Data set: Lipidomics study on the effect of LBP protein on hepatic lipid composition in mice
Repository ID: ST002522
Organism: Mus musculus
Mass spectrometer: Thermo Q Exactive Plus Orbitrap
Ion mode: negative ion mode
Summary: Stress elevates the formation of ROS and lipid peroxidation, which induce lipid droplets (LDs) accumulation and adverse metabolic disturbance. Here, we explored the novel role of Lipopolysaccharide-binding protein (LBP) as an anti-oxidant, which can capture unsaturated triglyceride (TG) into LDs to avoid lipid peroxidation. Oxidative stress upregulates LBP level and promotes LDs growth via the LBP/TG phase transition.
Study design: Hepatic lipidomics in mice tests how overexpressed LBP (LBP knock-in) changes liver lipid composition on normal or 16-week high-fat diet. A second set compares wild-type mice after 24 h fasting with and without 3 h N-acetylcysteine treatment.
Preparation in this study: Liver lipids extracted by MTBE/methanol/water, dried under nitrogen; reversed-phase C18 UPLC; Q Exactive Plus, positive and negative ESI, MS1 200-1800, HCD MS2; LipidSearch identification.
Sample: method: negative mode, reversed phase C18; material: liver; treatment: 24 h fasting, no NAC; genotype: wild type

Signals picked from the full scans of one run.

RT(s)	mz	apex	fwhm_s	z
213	448.1478	1.7e5	9	-
213	527.3532	1.7e5	11	-
213	584.1700	9.9e4	4	-
213	427.1793	9.6e4	11	-
213	675.3350	9.3e4	9	-
214	758.4230	2.2e5	9	1
214	458.1766	8.7e4	14	-
214	685.5207	8.5e4	9	-
216	355.2642	8.5e5	12	1
216	325.2747	5.1e5	12	1
216	784.4388	9.8e4	8	1
217	496.3044	6.2e5	11	1
217	505.3356	1.9e5	12	-
219	541.3680	8.5e5	10	1
219	577.3455	7.5e5	11	1
219	455.1898	5.0e5	12	1
219	734.4226	4.1e5	11	1
219	492.1822	2.4e5	10	1
219	718.4279	1.9e5	10	1
219	481.3320	1.9e5	11	1
219	434.1762	1.5e5	16	-
219	475.3395	1.1e5	11	-
219	473.1606	8.7e4	11	-
220	305.2484	8.9e5	12	1
220	760.5192	8.4e5	11	1
220	450.1714	6.6e5	15	1
220	684.4067	6.5e5	16	1
220	710.4221	4.4e5	11	1
220	668.4122	3.7e5	15	1
220	604.3646	3.2e5	10	1
220	701.3515	2.8e5	14	1
220	694.4282	2.5e5	8	1
220	466.2577	2.1e5	10	1
220	403.1791	1.8e5	12	-
220	760.4382	1.4e5	10	1
220	421.1692	1.3e5	12	-
220	653.4634	1.2e5	12	1
220	646.3908	1.1e5	16	1
220	513.2943	1.0e5	10	-
221	367.1581	5.7e5	15	1
221	436.3044	2.6e5	11	-
221	599.3742	2.4e5	9	1
221	462.3258	1.6e5	10	-
221	412.1559	1.4e5	14	-
221	553.3689	9.3e4	8	-
221	672.4069	8.8e4	9	1
224	447.3118	1.4e5	14	-
224	488.3415	1.1e5	11	1
224	732.4056	9.7e4	20	1
225	362.2832	1.4e5	10	1
225	750.4991	8.7e4	11	1
227	752.5146	2.7e5	11	1
227	523.2628	1.3e5	14	-
227	776.5147	1.0e5	12	1
228	669.2672	2.1e5	15	1
228	595.2631	1.6e5	14	1
228	731.2376	1.0e5	14	-
229	550.2826	4.0e5	11	1
229	601.2800	3.7e5	14	1
229	663.2505	1.5e5	11	1
229	953.5992	1.2e5	10	1
229	775.4565	1.0e5	11	1
229	353.1424	9.4e4	33	-
231	427.1584	4.2e5	29	1
231	778.5299	2.3e5	13	1
231	706.3906	1.2e5	18	1
231	737.2546	1.1e5	14	1
231	377.1428	8.6e4	18	-
232	354.3013	7.4e5	11	1
232	859.5369	2.7e5	10	1
232	403.2640	2.7e5	11	1
232	613.3899	1.9e5	10	1
232	727.3668	1.3e5	8	1
232	448.1564	1.3e5	17	-
232	603.3608	1.0e5	8	-
232	683.3931	9.8e4	14	-
235	596.3940	1.2e6	14	1
235	393.1738	1.8e5	11	1
236	564.3312	1.7e6	6	-
236	514.2844	1.6e6	6	1
236	612.3310	9.3e5	6	1
236	588.3313	8.7e5	6	1
236	249.9778	8.4e5	6	-
236	235.9258	7.4e5	6	-
236	390.8706	4.4e5	6	-
236	802.5609	3.7e5	6	-
236	451.1776	2.7e5	6	-
236	449.1621	2.1e5	7	-
236	850.5583	1.8e5	6	1
236	299.9189	1.5e5	6	-
236	473.1613	1.3e5	6	-
236	830.5923	1.3e5	7	-
236	367.9064	1.3e5	7	-
238	739.3672	2.4e5	11	1
239	615.3610	1.9e5	13	1
241	625.3898	4.2e5	17	1
241	710.4223	3.5e5	11	1
241	736.4381	3.1e5	7	1
241	622.4097	2.0e5	11	1
241	579.3846	1.6e5	17	1
242	476.1869	9.6e5	7	1
242	722.5040	7.4e5	15	1
242	429.1951	2.9e5	7	1
242	694.4280	1.4e5	8	1
242	720.4431	9.8e4	8	-
242	506.1447	9.5e4	6	-
242	734.4211	8.9e4	11	1
243	762.4538	1.3e6	7	1
243	746.4591	5.1e5	7	1
243	450.1629	2.9e5	6	-
243	447.1843	2.3e5	7	1
243	460.1925	2.3e5	8	1
243	509.1446	1.3e5	7	-
243	507.1443	1.0e5	7	-
243	452.1600	9.5e4	6	-
243	499.1771	9.4e4	7	-
243	758.4220	8.9e4	6	1
245	437.3039	3.3e5	8	-
245	439.3000	9.6e4	7	-
245	586.1861	8.8e4	8	-
246	686.4225	7.8e5	7	1
246	518.1977	5.1e5	10	1
246	670.4282	4.5e5	7	1
246	399.2514	2.6e5	11	-
246	634.3905	2.3e5	12	1
246	380.3169	2.3e5	17	1
246	618.3965	1.1e5	11	-
246	543.2215	8.7e4	7	-
248	447.3327	1.0e6	11	1
248	374.1321	9.6e5	14	-
248	479.1947	1.9e5	11	-
248	513.2321	1.7e5	8	1
248	663.5365	1.2e5	11	1
248	478.3297	1.1e5	17	-
248	449.2710	1.1e5	10	-
248	467.2397	1.0e5	15	-
248	767.6222	9.5e4	8	-
249	353.2698	9.4e5	10	1
249	299.2590	6.4e5	18	1
249	493.2404	1.7e5	11	-
249	510.1533	1.7e5	14	1
249	748.5192	1.4e5	11	1
249	432.1141	1.2e5	11	-
249	681.4228	9.9e4	26	-
249	828.5021	9.7e4	22	-
249	398.1611	9.5e4	11	-
249	663.4128	8.5e4	12	-
250	502.2235	1.2e6	8	1
250	299.9189	1.2e6	13	1
250	232.9309	8.6e5	26	1
250	235.9258	6.1e5	26	-
250	249.9779	4.7e5	27	-
250	394.8912	3.5e5	27	-
250	522.1932	2.4e5	10	1
250	659.5066	1.9e5	8	-
250	592.4025	1.5e5	10	-
250	570.2112	1.4e5	11	-
250	520.2658	1.4e5	19	-
250	326.9036	1.2e5	28	-
250	412.8522	1.1e5	7	-
250	464.8784	1.0e5	41	-
250	713.4670	9.6e4	26	1
250	248.9217	9.1e4	23	-
252	390.8703	7.4e5	24	1
252	384.1609	5.3e5	11	1
252	576.3290	5.1e5	11	1
252	248.9608	4.9e5	41	-
252	242.9433	4.8e5	45	-
252	316.9477	4.5e5	39	-
252	371.1531	4.0e5	12	1
252	376.1288	3.3e5	14	1
252	473.2689	3.2e5	8	1
252	1471.1849	2.8e5	8	-
252	506.3525	2.7e5	10	1
252	233.9297	2.6e5	26	-
252	548.2965	2.5e5	26	1
252	301.2382	2.3e5	12	-
252	456.2184	2.2e5	11	-
252	375.1342	2.2e5	14	-
252	644.3165	2.1e5	10	1
252	667.4438	2.1e5	26	-
252	608.3969	2.1e5	11	1
252	793.7107	1.9e5	8	1
252	445.2751	1.9e5	8	-
252	226.9656	1.9e5	22	-
252	420.3483	1.7e5	13	-
252	575.3749	1.7e5	15	-
252	289.0677	1.6e5	26	-
252	402.8849	1.6e5	30	-
252	294.9532	1.5e5	28	-
252	367.2852	1.5e5	24	-
252	752.5157	1.5e5	16	1
252	347.2409	1.4e5	11	-
252	573.1107	1.4e5	10	1
252	482.2925	1.3e5	11	1
252	427.1141	1.3e5	11	-
252	588.8985	1.3e5	28	-
252	526.8489	1.3e5	23	-
252	763.5520	1.2e5	13	1
252	326.2699	1.1e5	24	-
252	372.2438	1.1e5	10	-
252	712.3033	1.1e5	12	-
252	344.8645	1.1e5	20	-
252	371.9009	1.1e5	16	-
252	468.8965	1.1e5	24	-
252	221.0243	1.0e5	16	-
252	536.8842	9.9e4	11	-
252	325.2747	9.8e4	14	-
252	535.3072	9.7e4	8	-
252	393.2780	9.7e4	7	-
252	404.9220	9.6e4	19	-
252	417.1181	9.4e4	10	-
252	529.3682	8.8e4	11	-
252	395.2210	8.8e4	14	-
252	346.0177	8.7e4	19	-
253	353.1637	8.7e5	14	1
253	378.9183	8.2e5	42	-
253	583.4759	5.7e5	10	1
253	229.9369	4.4e5	26	-
253	373.2400	4.1e5	11	1
253	304.9139	3.2e5	45	-
253	396.8909	2.8e5	31	-
253	834.5513	2.3e5	27	-
253	433.1133	2.3e5	14	-
253	372.9014	2.0e5	41	-
253	431.1123	1.8e5	12	-
253	440.1720	1.8e5	11	-
253	423.1455	1.8e5	11	-
253	789.5678	1.7e5	14	-
253	430.1137	1.6e5	14	-
253	530.8669	1.5e5	28	-
253	582.4795	1.5e5	10	-
253	221.1543	1.3e5	49	-
253	650.8686	1.1e5	37	-
253	644.8517	1.1e5	28	-
253	210.9492	9.7e4	15	-
253	415.1174	9.4e4	7	-
253	435.1152	9.2e4	11	-
253	390.1272	8.5e4	11	-
254	256.9549	2.4e5	28	-
254	338.1973	8.8e4	37	-
256	520.9100	1.9e5	41	-
256	547.3075	1.2e5	11	-
257	620.4119	9.8e5	7	1
257	817.5995	3.4e5	7	1
257	609.4913	2.4e5	5	-
257	393.8936	1.4e5	30	-
257	386.2372	1.3e5	24	-
257	456.8621	9.2e4	31	-
259	206.9722	1.0e6	24	-
259	635.5073	5.0e5	7	-
259	310.9308	4.5e5	45	-
259	440.8888	3.5e5	41	-
259	410.1766	3.2e5	8	-
259	749.6116	3.1e5	8	-
259	362.9407	2.3e5	27	-
259	721.5805	2.1e5	16	-
259	701.3453	1.7e5	8	1
259	429.1786	1.6e5	16	-
259	635.4534	1.6e5	11	-
259	443.2233	1.6e5	8	-
259	472.1765	1.3e5	8	-
259	683.4373	1.2e5	33	-
259	404.8819	1.1e5	26	-
259	364.8744	1.0e5	23	-
259	929.5767	9.9e4	16	-
260	646.4276	1.3e6	5	1
260	440.3204	1.2e6	11	1
260	534.3565	1.1e6	15	1
260	787.4564	9.0e5	12	1
260	379.1793	7.8e5	20	1
260	243.0620	6.2e5	28	1
260	563.5048	5.7e5	9	1
260	446.3309	5.4e5	11	-
260	727.4558	5.3e5	12	1
260	451.3252	5.2e5	15	-
260	446.9058	5.1e5	42	-
260	472.3467	4.9e5	11	1
260	693.5490	3.9e5	11	1
260	399.2555	3.9e5	11	-
260	400.1465	3.9e5	20	1
260	325.1842	3.7e5	26	-
260	665.4281	3.6e5	28	1
260	649.4326	3.5e5	19	1
260	384.9352	3.5e5	42	-
260	339.1997	3.4e5	24	1
260	397.1686	3.3e5	22	-
260	452.9227	3.2e5	41	-
260	377.2727	3.1e5	27	-
260	651.4484	3.0e5	18	1
260	508.8761	3.0e5	39	-
260	514.2841	2.8e5	24	1
260	582.8812	2.7e5	31	-
260	695.5641	2.5e5	15	1
260	812.5092	2.5e5	16	1
260	309.1740	2.4e5	24	-
260	832.5356	2.1e5	9	-
260	360.8808	2.1e5	23	-
260	576.8643	2.1e5	39	-
260	493.2054	2.0e5	16	-
260	599.1266	1.6e5	12	1
260	545.2713	1.6e5	7	-
260	608.3193	1.6e5	24	-
260	349.2361	1.5e5	15	-
260	328.9037	1.5e5	40	-
260	353.2002	1.4e5	27	-
260	458.8616	1.4e5	31	-
260	830.5189	1.3e5	22	-
260	483.2732	1.3e5	16	-
260	835.5546	1.3e5	20	-
260	388.8752	1.2e5	28	-
260	692.5528	1.2e5	11	-
260	288.9363	1.2e5	27	-
260	827.4915	1.2e5	26	-
260	398.8865	1.1e5	31	-
260	584.3211	1.1e5	7	-
260	373.2566	1.0e5	8	-
260	463.2887	1.0e5	20	-
260	598.8553	9.7e4	24	-
260	512.2684	9.6e4	31	-
260	392.8703	9.4e4	27	-
260	322.8865	9.4e4	31	-
260	632.3198	9.3e4	23	-
260	612.3548	9.0e4	23	-
260	397.2259	8.8e4	33	-
260	854.5187	8.5e4	28	-
261	478.2941	1.6e6	13	1
261	813.4721	5.2e5	12	1
261	311.1685	2.9e5	26	1
261	568.2680	2.0e5	13	-
261	449.1614	1.8e5	12	-
261	462.8794	1.7e5	34	3
261	882.5502	1.6e5	13	1
261	412.2891	1.6e5	26	-
261	386.2734	1.5e5	28	-
261	544.2682	1.4e5	12	-
261	836.5090	1.4e5	19	-
261	429.3208	1.3e5	24	-
261	415.2271	1.2e5	12	-
261	897.4897	1.2e5	18	1
261	507.2733	9.9e4	12	-
261	865.5077	9.5e4	8	-
261	417.2242	9.1e4	16	-
261	384.1770	9.1e4	17	-
263	500.2783	1.4e6	13	-
263	778.5295	3.0e5	12	1
263	494.3251	2.4e5	13	-
263	816.5385	1.1e5	15	-
263	820.5136	1.1e5	24	-
263	463.2732	9.9e4	12	-
263	852.5053	8.8e4	18	-
263	391.2253	8.8e4	37	-
264	794.4984	7.0e5	12	1
264	476.2782	6.7e5	13	1
264	327.2538	5.2e5	13	1
264	402.3014	2.9e5	27	-
264	810.4929	2.7e5	16	1
264	889.5086	1.4e5	9	-
264	309.2070	1.3e5	41	-
264	424.1770	1.3e5	19	-
264	301.2266	9.8e4	17	-
265	469.1844	1.4e6	13	1
265	208.0645	8.4e5	24	-
265	403.3062	6.4e5	12	1
265	514.8931	4.9e5	41	-
265	473.2694	4.6e5	12	1
265	601.4124	2.4e5	13	1
265	464.3146	1.9e5	13	-
265	697.3598	1.8e5	12	1
265	660.4294	1.6e5	17	1
265	267.1436	1.5e5	27	-
265	715.5889	1.5e5	8	1
265	436.2834	1.4e5	13	-
265	506.3252	1.3e5	13	-
265	441.3030	1.3e5	23	-
265	323.2591	1.1e5	11	-
265	786.4938	1.1e5	27	-
265	898.5458	1.0e5	17	-
265	767.4374	9.4e4	13	-
265	766.4382	8.6e4	12	-
267	790.5867	1.1e6	16	-
267	1470.1820	9.2e5	13	1
267	457.2977	8.5e5	16	1
267	923.5065	7.2e5	113	1
267	780.5219	6.6e5	15	1
267	639.5577	6.5e5	11	1
267	743.3657	5.7e5	12	1
267	501.2818	4.0e5	13	-
267	1469.1835	3.8e5	12	-
267	842.2825	3.3e5	12	1
267	826.4879	2.9e5	15	-
267	476.3415	2.8e5	8	1
267	498.2291	2.7e5	9	1
267	581.3704	2.7e5	13	1
267	491.3201	2.5e5	9	1
267	848.5082	2.4e5	18	1
267	456.3015	2.2e5	16	-
267	859.5702	2.2e5	15	1
267	466.1873	2.1e5	13	-
267	927.5595	2.1e5	15	1
